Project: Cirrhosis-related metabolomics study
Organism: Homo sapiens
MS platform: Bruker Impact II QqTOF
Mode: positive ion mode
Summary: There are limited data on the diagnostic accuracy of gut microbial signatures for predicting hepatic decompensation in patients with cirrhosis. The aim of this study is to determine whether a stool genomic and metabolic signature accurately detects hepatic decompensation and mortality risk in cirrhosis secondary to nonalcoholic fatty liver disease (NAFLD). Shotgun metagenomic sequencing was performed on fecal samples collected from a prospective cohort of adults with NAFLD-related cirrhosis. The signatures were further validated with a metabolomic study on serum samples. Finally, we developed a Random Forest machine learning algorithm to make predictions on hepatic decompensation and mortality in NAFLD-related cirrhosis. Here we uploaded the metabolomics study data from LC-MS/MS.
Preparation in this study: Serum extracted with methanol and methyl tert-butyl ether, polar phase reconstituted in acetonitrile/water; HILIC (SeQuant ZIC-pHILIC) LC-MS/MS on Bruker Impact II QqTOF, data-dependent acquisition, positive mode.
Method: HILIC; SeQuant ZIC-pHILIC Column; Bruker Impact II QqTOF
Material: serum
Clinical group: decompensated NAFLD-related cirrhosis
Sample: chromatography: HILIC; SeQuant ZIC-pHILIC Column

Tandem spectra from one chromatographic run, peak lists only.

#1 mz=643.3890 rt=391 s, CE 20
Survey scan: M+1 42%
| m/z | rel. int. |
|---|---|
| 414.306 | 100 |
| 415.310 | 42 |
| 416.311 | 5 |
| 430.304 | 5 |
| 432.317 | 71 |
| 433.321 | 26 |
| 450.328 | 34 |
| 451.329 | 11 |
| 590.339 | 11 |
| 608.350 | 17 |
| 626.361 | 41 |
| 627.362 | 16 |
| 628.372 | 5 |
| 643.388 | 41 |

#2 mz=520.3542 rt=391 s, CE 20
| m/z | rel. int. |
|---|---|
| 104.110 | 83 |
| 184.078 | 100 |
| 185.081 | 5 |
| 502.335 | 5 |

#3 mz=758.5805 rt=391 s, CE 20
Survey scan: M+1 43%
| m/z | rel. int. |
|---|---|
| 184.078 | 74 |
| 185.081 | 6 |
| 299.146 | 5 |
| 475.178 | 24 |
| 476.182 | 8 |
| 756.562 | 6 |
| 758.579 | 100 |

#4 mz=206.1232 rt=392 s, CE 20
| m/z | rel. int. |
|---|---|
| 206.123 | 100 |

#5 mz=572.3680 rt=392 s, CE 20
| m/z | rel. int. |
|---|---|
| 104.111 | 54 |
| 184.078 | 46 |
| 570.365 | 100 |
| 572.375 | 86 |

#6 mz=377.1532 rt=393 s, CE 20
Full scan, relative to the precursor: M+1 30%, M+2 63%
| m/z | rel. int. |
|---|---|
| 243.093 | 53 |
| 377.150 | 100 |

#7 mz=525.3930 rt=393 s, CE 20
| m/z | rel. int. |
|---|---|
| 86.099 | 6 |
| 104.110 | 83 |
| 105.113 | 7 |
| 184.078 | 100 |
| 185.081 | 9 |
| 506.366 | 6 |
| 522.363 | 19 |
| 523.365 | 46 |

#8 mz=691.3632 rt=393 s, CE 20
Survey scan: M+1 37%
| m/z | rel. int. |
|---|---|
| 184.078 | 16 |
| 462.274 | 43 |
| 463.280 | 12 |
| 464.288 | 100 |
| 465.296 | 26 |
| 480.284 | 38 |
| 481.287 | 9 |
| 482.301 | 72 |
| 483.301 | 14 |
| 500.310 | 8 |
| 689.571 | 7 |
| 691.360 | 7 |

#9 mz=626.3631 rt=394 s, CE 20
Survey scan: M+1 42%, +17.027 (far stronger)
| m/z | rel. int. |
|---|---|
| 414.305 | 100 |
| 415.312 | 32 |
| 432.316 | 37 |
| 450.326 | 19 |

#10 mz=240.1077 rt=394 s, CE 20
| m/z | rel. int. |
|---|---|
| 240.107 | 100 |

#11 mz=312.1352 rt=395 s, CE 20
| m/z | rel. int. |
|---|---|
| 91.057 | 9 |
| 180.093 | 100 |

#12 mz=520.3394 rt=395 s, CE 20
| m/z | rel. int. |
|---|---|
| 104.111 | 87 |
| 105.114 | 4 |
| 184.078 | 100 |
| 502.336 | 5 |
| 504.353 | 5 |

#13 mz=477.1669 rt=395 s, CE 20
| m/z | rel. int. |
|---|---|
| 104.110 | 48 |
| 283.113 | 35 |
| 299.148 | 33 |
| 301.122 | 33 |
| 341.216 | 100 |
| 342.220 | 24 |
| 475.179 | 69 |

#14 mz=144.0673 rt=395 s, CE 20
| m/z | rel. int. |
|---|---|
| 98.063 | 100 |

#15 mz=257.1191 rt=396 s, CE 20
| m/z | rel. int. |
|---|---|
| 108.048 | 66 |
| 125.076 | 100 |
| 257.118 | 94 |

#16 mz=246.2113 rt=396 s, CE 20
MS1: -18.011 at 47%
| m/z | rel. int. |
|---|---|
| 88.079 | 30 |
| 246.211 | 100 |

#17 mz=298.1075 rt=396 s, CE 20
| m/z | rel. int. |
|---|---|
| 136.066 | 100 |
| 255.118 | 88 |
| 271.149 | 27 |
| 296.122 | 24 |

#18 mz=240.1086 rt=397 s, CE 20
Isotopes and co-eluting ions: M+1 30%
| m/z | rel. int. |
|---|---|
| 240.107 | 100 |

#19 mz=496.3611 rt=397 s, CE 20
| m/z | rel. int. |
|---|---|
| 86.100 | 4 |
| 104.110 | 75 |
| 105.114 | 4 |
| 184.078 | 100 |
| 185.081 | 5 |
| 478.337 | 7 |
| 494.333 | 5 |

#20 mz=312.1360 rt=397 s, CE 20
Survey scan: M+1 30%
| m/z | rel. int. |
|---|---|
| 91.058 | 7 |
| 180.093 | 100 |
| 181.095 | 7 |

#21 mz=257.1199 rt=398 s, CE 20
| m/z | rel. int. |
|---|---|
| 108.048 | 54 |
| 125.075 | 43 |
| 240.091 | 28 |
| 257.119 | 100 |

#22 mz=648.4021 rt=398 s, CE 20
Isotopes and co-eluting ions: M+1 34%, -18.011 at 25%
| m/z | rel. int. |
|---|---|
| 184.077 | 64 |
| 401.314 | 100 |
| 415.314 | 78 |
| 416.314 | 83 |
| 417.316 | 43 |
| 419.322 | 86 |
| 434.325 | 85 |
| 455.341 | 64 |
| 613.369 | 46 |
| 628.372 | 48 |
| 631.382 | 90 |
| 645.400 | 45 |
| 646.406 | 54 |

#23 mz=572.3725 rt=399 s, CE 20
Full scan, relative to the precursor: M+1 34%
| m/z | rel. int. |
|---|---|
| 184.080 | 96 |
| 570.365 | 100 |

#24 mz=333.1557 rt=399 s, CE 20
| m/z | rel. int. |
|---|---|
| 255.121 | 54 |
| 271.112 | 61 |
| 273.127 | 89 |
| 315.141 | 100 |

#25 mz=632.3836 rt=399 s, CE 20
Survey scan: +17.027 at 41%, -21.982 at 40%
| m/z | rel. int. |
|---|---|
| 401.311 | 100 |
| 419.322 | 77 |
| 455.345 | 57 |
| 632.379 | 67 |

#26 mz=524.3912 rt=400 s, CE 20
| m/z | rel. int. |
|---|---|
| 86.100 | 5 |
| 104.110 | 92 |
| 105.114 | 6 |
| 184.078 | 100 |
| 185.081 | 7 |
| 504.354 | 5 |
| 506.369 | 5 |
| 522.362 | 97 |

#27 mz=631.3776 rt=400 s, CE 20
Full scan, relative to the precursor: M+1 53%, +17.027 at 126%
| m/z | rel. int. |
|---|---|
| 401.313 | 100 |
| 419.323 | 60 |
| 455.341 | 57 |

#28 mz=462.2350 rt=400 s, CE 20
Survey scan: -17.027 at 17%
| m/z | rel. int. |
|---|---|
| 257.180 | 15 |
| 337.256 | 11 |
| 341.216 | 100 |
| 342.218 | 22 |
| 412.293 | 22 |
| 427.277 | 13 |

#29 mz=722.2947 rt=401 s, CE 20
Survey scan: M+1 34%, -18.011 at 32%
| m/z | rel. int. |
|---|---|
| 299.146 | 100 |
| 436.162 | 54 |
| 722.293 | 86 |

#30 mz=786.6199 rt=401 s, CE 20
| m/z | rel. int. |
|---|---|
| 184.078 | 100 |
| 783.582 | 13 |
| 784.592 | 59 |
| 786.613 | 69 |

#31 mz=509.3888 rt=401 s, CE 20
| m/z | rel. int. |
|---|---|
| 104.110 | 100 |
| 184.078 | 63 |
| 509.386 | 27 |

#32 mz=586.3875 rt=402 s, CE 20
| m/z | rel. int. |
|---|---|
| 299.144 | 100 |
| 357.287 | 38 |
| 475.179 | 77 |
| 572.371 | 24 |
| 584.268 | 29 |

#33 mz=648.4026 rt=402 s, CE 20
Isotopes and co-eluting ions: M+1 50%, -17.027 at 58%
| m/z | rel. int. |
|---|---|
| 184.077 | 62 |
| 401.311 | 79 |
| 415.310 | 41 |
| 416.310 | 82 |
| 419.323 | 100 |
| 433.318 | 35 |
| 434.325 | 50 |
| 435.327 | 34 |
| 437.332 | 35 |
| 455.343 | 90 |
| 628.374 | 32 |
| 629.375 | 42 |
| 631.383 | 85 |
| 646.395 | 41 |

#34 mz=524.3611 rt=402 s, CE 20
| m/z | rel. int. |
|---|---|
| 86.100 | 5 |
| 104.110 | 88 |
| 105.114 | 5 |
| 184.078 | 100 |
| 185.081 | 7 |
| 504.350 | 5 |
| 506.367 | 5 |
| 522.363 | 91 |

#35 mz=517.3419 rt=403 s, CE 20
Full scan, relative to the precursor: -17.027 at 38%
| m/z | rel. int. |
|---|---|
| 86.099 | 5 |
| 104.111 | 90 |
| 184.078 | 100 |
| 464.291 | 6 |
| 502.335 | 12 |

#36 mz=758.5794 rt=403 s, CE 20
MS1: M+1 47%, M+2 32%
| m/z | rel. int. |
|---|---|
| 184.078 | 82 |
| 185.083 | 6 |
| 299.146 | 5 |
| 475.177 | 19 |
| 476.181 | 5 |
| 756.559 | 5 |
| 758.576 | 100 |

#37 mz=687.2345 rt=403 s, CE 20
| m/z | rel. int. |
|---|---|
| 183.086 | 100 |
| 184.078 | 51 |
| 359.120 | 46 |
| 462.278 | 23 |
| 607.272 | 19 |

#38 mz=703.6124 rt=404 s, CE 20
| m/z | rel. int. |
|---|---|
| 184.078 | 100 |
| 185.080 | 4 |
| 701.568 | 14 |

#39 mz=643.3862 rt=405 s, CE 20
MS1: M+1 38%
| m/z | rel. int. |
|---|---|
| 414.308 | 100 |
| 415.311 | 30 |
| 416.315 | 5 |
| 432.318 | 66 |
| 433.322 | 20 |
| 450.329 | 29 |
| 451.332 | 9 |
| 590.339 | 9 |
| 608.353 | 14 |
| 609.358 | 4 |
| 626.362 | 33 |
| 627.367 | 13 |
| 643.388 | 36 |

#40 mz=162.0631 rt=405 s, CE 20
| m/z | rel. int. |
|---|---|
| 74.063 | 100 |
| 102.059 | 61 |
| 116.056 | 41 |
| 120.068 | 69 |
| 145.036 | 46 |

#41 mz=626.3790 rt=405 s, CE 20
| m/z | rel. int. |
|---|---|
| 412.293 | 10 |
| 414.306 | 100 |
| 415.310 | 29 |
| 432.314 | 51 |
| 433.322 | 12 |
| 450.329 | 17 |
| 451.334 | 8 |
| 620.897 | 13 |

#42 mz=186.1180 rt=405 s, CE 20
| m/z | rel. int. |
|---|---|
| 100.079 | 44 |
| 128.075 | 100 |

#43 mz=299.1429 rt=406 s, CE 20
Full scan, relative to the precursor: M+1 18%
| m/z | rel. int. |
|---|---|
| 136.066 | 34 |
| 225.109 | 10 |
| 227.122 | 11 |
| 255.119 | 47 |
| 256.122 | 9 |
| 271.148 | 15 |
| 299.144 | 100 |

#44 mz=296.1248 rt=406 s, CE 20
| m/z | rel. int. |
|---|---|
| 87.047 | 36 |
| 129.059 | 25 |
| 136.065 | 100 |
| 271.148 | 27 |
| 296.122 | 29 |

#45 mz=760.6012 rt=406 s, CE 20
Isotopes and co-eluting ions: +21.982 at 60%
| m/z | rel. int. |
|---|---|
| 184.078 | 100 |
| 299.144 | 5 |
| 475.178 | 24 |
| 476.182 | 7 |
| 758.577 | 94 |
| 760.592 | 38 |

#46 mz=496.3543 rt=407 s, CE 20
| m/z | rel. int. |
|---|---|
| 86.099 | 4 |
| 104.110 | 76 |
| 184.078 | 100 |
| 185.082 | 5 |
| 478.335 | 6 |
| 494.329 | 6 |

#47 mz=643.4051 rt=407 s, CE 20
| m/z | rel. int. |
|---|---|
| 414.308 | 100 |
| 415.311 | 28 |
| 416.313 | 5 |
| 432.318 | 63 |
| 433.321 | 17 |
| 450.329 | 26 |
| 451.333 | 8 |
| 590.342 | 6 |
| 608.354 | 13 |
| 626.361 | 35 |
| 627.366 | 13 |

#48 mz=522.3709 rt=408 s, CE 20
| m/z | rel. int. |
|---|---|
| 104.110 | 86 |
| 105.114 | 5 |
| 184.078 | 100 |
| 185.082 | 6 |
| 520.348 | 57 |

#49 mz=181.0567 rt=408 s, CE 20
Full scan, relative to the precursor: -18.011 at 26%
| m/z | rel. int. |
|---|---|
| 69.036 | 100 |

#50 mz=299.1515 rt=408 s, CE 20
| m/z | rel. int. |
|---|---|
| 136.066 | 65 |
| 227.123 | 31 |
| 255.118 | 100 |
| 271.150 | 31 |
| 283.116 | 19 |

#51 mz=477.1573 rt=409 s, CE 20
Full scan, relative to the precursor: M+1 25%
| m/z | rel. int. |
|---|---|
| 104.111 | 41 |
| 255.119 | 38 |
| 283.112 | 53 |
| 301.124 | 44 |
| 475.179 | 100 |
| 477.158 | 55 |

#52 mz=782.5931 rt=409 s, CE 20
| m/z | rel. int. |
|---|---|
| 184.078 | 100 |
| 496.347 | 37 |
| 497.347 | 14 |

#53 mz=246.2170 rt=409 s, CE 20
| m/z | rel. int. |
|---|---|
| 88.079 | 100 |

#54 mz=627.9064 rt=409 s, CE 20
| m/z | rel. int. |
|---|---|
| 414.306 | 100 |
| 415.310 | 28 |
| 432.318 | 49 |
| 433.321 | 14 |
| 450.330 | 18 |
| 620.899 | 15 |
| 626.362 | 10 |

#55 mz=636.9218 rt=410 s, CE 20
| m/z | rel. int. |
|---|---|
| 620.904 | 100 |
| 621.398 | 76 |
| 627.898 | 92 |
| 628.411 | 56 |

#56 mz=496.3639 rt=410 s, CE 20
| m/z | rel. int. |
|---|---|
| 86.099 | 4 |
| 104.110 | 81 |
| 105.114 | 5 |
| 184.078 | 100 |
| 185.082 | 5 |
| 478.337 | 8 |
| 494.332 | 4 |

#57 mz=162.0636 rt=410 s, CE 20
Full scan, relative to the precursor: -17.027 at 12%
| m/z | rel. int. |
|---|---|
| 74.063 | 100 |
| 99.030 | 44 |
| 102.059 | 83 |
| 120.070 | 65 |
| 145.036 | 77 |

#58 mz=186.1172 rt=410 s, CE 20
| m/z | rel. int. |
|---|---|
| 100.079 | 41 |
| 128.075 | 100 |

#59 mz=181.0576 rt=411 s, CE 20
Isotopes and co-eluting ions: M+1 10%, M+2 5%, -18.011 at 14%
| m/z | rel. int. |
|---|---|
| 65.008 | 10 |
| 69.036 | 100 |
| 87.029 | 8 |
| 99.047 | 7 |
| 103.024 | 11 |
| 133.036 | 15 |
| 163.048 | 10 |

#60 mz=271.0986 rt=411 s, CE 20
| m/z | rel. int. |
|---|---|
| 122.027 | 31 |
| 139.054 | 100 |
| 140.037 | 24 |

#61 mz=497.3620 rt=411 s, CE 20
| m/z | rel. int. |
|---|---|
| 86.100 | 4 |
| 104.110 | 80 |
| 105.114 | 5 |
| 184.078 | 100 |
| 185.082 | 5 |
| 478.336 | 6 |

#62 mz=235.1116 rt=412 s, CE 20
| m/z | rel. int. |
|---|---|
| 116.073 | 83 |
| 235.114 | 100 |

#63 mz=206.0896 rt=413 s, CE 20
| m/z | rel. int. |
|---|---|
| 176.076 | 100 |

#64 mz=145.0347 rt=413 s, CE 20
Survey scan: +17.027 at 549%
| m/z | rel. int. |
|---|---|
| 98.063 | 88 |
| 121.969 | 100 |

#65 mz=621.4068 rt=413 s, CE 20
| m/z | rel. int. |
|---|---|
| 184.077 | 44 |
| 412.290 | 58 |
| 414.306 | 89 |
| 475.176 | 100 |

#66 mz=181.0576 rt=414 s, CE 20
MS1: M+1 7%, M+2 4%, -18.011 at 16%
| m/z | rel. int. |
|---|---|
| 65.008 | 13 |
| 69.036 | 100 |
| 70.040 | 5 |
| 71.052 | 7 |
| 75.029 | 7 |
| 81.036 | 9 |
| 87.030 | 8 |
| 99.047 | 8 |
| 103.025 | 10 |
| 133.036 | 17 |
| 163.047 | 14 |
| 181.058 | 5 |

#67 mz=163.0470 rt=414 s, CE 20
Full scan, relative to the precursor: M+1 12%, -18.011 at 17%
| m/z | rel. int. |
|---|---|
| 69.036 | 75 |
| 73.014 | 66 |
| 74.063 | 100 |
| 99.030 | 46 |
| 116.056 | 48 |
| 120.070 | 100 |

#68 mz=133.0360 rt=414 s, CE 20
| m/z | rel. int. |
|---|---|
| 73.068 | 100 |

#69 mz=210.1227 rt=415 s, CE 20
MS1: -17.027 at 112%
| m/z | rel. int. |
|---|---|
| 101.044 | 100 |

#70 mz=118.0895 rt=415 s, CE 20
| m/z | rel. int. |
|---|---|
| 72.084 | 100 |

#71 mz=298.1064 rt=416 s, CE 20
| m/z | rel. int. |
|---|---|
| 87.048 | 28 |
| 129.059 | 27 |
| 136.066 | 100 |
| 255.119 | 40 |
| 271.151 | 18 |
| 296.121 | 17 |

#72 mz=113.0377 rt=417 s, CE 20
| m/z | rel. int. |
|---|---|
| 113.039 | 100 |

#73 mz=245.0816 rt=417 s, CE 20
| m/z | rel. int. |
|---|---|
| 113.038 | 100 |

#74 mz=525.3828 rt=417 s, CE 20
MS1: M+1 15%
| m/z | rel. int. |
|---|---|
| 104.110 | 92 |
| 105.114 | 7 |
| 184.078 | 100 |
| 185.081 | 9 |
| 506.366 | 8 |
| 522.361 | 15 |
| 523.365 | 43 |
| 525.382 | 49 |

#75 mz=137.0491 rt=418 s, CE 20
| m/z | rel. int. |
|---|---|
| 110.038 | 26 |
| 119.039 | 32 |
| 137.050 | 100 |

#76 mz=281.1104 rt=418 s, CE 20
| m/z | rel. int. |
|---|---|
| 73.031 | 37 |
| 180.025 | 100 |
| 182.023 | 28 |
| 222.036 | 70 |
| 224.034 | 28 |
| 281.112 | 28 |

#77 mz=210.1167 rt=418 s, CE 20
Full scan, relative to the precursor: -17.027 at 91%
| m/z | rel. int. |
|---|---|
| 101.044 | 100 |

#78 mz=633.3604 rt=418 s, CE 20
| m/z | rel. int. |
|---|---|
| 627.904 | 32 |
| 633.363 | 100 |

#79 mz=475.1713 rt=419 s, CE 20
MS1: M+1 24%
| m/z | rel. int. |
|---|---|
| 255.119 | 100 |
| 287.243 | 98 |

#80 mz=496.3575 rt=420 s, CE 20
| m/z | rel. int. |
|---|---|
| 86.099 | 5 |
| 104.110 | 85 |
| 105.113 | 5 |
| 184.078 | 100 |
| 185.081 | 5 |
| 478.336 | 6 |
| 494.332 | 5 |

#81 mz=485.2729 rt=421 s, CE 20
| m/z | rel. int. |
|---|---|
| 104.110 | 44 |
| 113.038 | 42 |
| 162.117 | 100 |
| 245.081 | 22 |
| 412.291 | 36 |
| 413.294 | 17 |
| 430.304 | 28 |
| 448.312 | 20 |
| 466.326 | 37 |
| 482.368 | 30 |
| 483.373 | 48 |
| 485.275 | 41 |

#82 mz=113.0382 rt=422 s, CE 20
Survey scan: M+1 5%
| m/z | rel. int. |
|---|---|
| 96.011 | 46 |
| 113.038 | 100 |

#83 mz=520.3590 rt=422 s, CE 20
| m/z | rel. int. |
|---|---|
| 86.099 | 5 |
| 104.110 | 88 |
| 105.114 | 5 |
| 184.078 | 100 |
| 185.081 | 4 |
| 502.338 | 4 |
| 504.354 | 4 |

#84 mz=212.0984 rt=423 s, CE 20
| m/z | rel. int. |
|---|---|
| 212.100 | 100 |

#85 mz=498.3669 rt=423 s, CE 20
| m/z | rel. int. |
|---|---|
| 86.099 | 5 |
| 104.111 | 66 |
| 184.078 | 76 |
| 185.082 | 5 |
| 478.338 | 5 |
| 496.348 | 100 |

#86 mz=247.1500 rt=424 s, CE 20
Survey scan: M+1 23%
| m/z | rel. int. |
|---|---|
| 70.068 | 5 |
| 97.033 | 7 |
| 113.038 | 33 |
| 114.070 | 5 |
| 115.054 | 16 |
| 118.069 | 26 |
| 144.085 | 24 |
| 146.064 | 88 |
| 147.068 | 12 |
| 157.064 | 5 |
| 170.064 | 7 |
| 188.075 | 100 |
| 189.078 | 16 |

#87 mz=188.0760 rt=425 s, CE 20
| m/z | rel. int. |
|---|---|
| 146.065 | 100 |

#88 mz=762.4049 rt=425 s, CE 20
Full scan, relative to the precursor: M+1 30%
| m/z | rel. int. |
|---|---|
| 137.049 | 53 |
| 184.078 | 90 |
| 432.320 | 22 |
| 475.179 | 63 |
| 476.184 | 22 |
| 759.579 | 59 |
| 760.308 | 21 |
| 760.589 | 100 |
| 762.398 | 23 |

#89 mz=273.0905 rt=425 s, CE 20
| m/z | rel. int. |
|---|---|
| 137.050 | 100 |
| 138.053 | 6 |

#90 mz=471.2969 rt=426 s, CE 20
| m/z | rel. int. |
|---|---|
| 155.014 | 44 |
| 313.281 | 92 |
| 393.248 | 100 |
| 394.251 | 28 |

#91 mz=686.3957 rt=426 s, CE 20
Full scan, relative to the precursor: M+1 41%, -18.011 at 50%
| m/z | rel. int. |
|---|---|
| 414.307 | 100 |
| 432.319 | 78 |
| 626.366 | 31 |
